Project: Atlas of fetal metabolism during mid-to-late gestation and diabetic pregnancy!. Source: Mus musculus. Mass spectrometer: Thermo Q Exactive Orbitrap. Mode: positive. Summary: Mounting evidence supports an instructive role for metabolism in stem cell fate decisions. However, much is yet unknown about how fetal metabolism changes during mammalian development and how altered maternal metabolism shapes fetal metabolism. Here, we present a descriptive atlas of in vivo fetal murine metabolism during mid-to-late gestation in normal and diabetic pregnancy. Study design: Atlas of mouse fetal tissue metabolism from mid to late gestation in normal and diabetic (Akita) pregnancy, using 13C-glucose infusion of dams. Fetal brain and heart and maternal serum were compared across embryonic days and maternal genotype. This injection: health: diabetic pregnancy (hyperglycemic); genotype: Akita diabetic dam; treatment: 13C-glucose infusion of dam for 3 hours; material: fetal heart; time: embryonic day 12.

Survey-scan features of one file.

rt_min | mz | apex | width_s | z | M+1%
23.48 | 210.9295 | 8.4e3 | 140 | - | -
23.48 | 298.3455 | 6.2e3 | 40 | - | -
23.48 | 373.0230 | 5.7e3 | 143 | - | -
23.48 | 170.9968 | 5.6e3 | 122 | - | -
23.48 | 101.0598 | 3.7e3 | 33 | - | -
23.55 | 151.0320 | 6.1e3 | 18 | - | -
23.66 | 270.3142 | 7.9e3 | 43 | - | -
23.78 | 242.2832 | 2.4e4 | 57 | 1 | 18
23.78 | 214.2521 | 1.9e4 | 68 | - | -
23.78 | 180.9811 | 1.7e4 | 157 | - | -
23.78 | 169.0014 | 1.4e4 | 136 | - | -
23.78 | 181.9965 | 9.7e3 | 129 | - | -
23.78 | 164.9701 | 9.1e3 | 150 | - | -
23.78 | 171.1720 | 5.5e3 | 57 | - | -
23.78 | 184.0723 | 4.2e3 | 43 | - | -
23.78 | 85.0512 | 4.0e3 | 33 | - | -
23.78 | 183.9920 | 4.0e3 | 33 | - | -
23.78 | 254.1488 | 3.9e3 | 22 | - | -
23.85 | 186.9519 | 1.8e4 | 156 | - | -
23.85 | 219.1485 | 8.5e3 | 60 | - | -
23.85 | 322.0353 | 5.7e3 | 140 | - | -
23.85 | 222.9493 | 4.2e3 | 51 | - | -
23.85 | 166.9656 | 3.6e3 | 29 | - | -
23.90 | 178.9856 | 4.9e4 | 150 | - | -
23.90 | 214.9829 | 2.4e4 | 157 | - | -
23.90 | 196.9945 | 6.3e3 | 130 | - | -
23.90 | 139.9875 | 4.5e3 | 76 | - | -
23.90 | 225.1837 | 4.1e3 | 115 | - | -
23.90 | 376.3404 | 3.6e3 | 33 | - | -
23.96 | 194.9967 | 4.0e4 | 150 | - | -
23.96 | 188.9475 | 7.6e3 | 150 | - | -
23.96 | 212.0240 | 6.9e3 | 161 | - | -
23.96 | 209.0122 | 6.7e3 | 105 | - | -
23.96 | 181.0139 | 4.8e3 | 87 | - | -
24.03 | 202.9629 | 1.2e4 | 143 | - | -
24.03 | 244.2623 | 5.7e3 | 40 | - | -
24.03 | 269.2097 | 3.8e3 | 29 | - | -
24.09 | 200.9675 | 3.0e4 | 160 | - | -
24.09 | 207.0169 | 1.5e4 | 147 | - | -
24.09 | 210.0277 | 1.5e4 | 161 | - | -
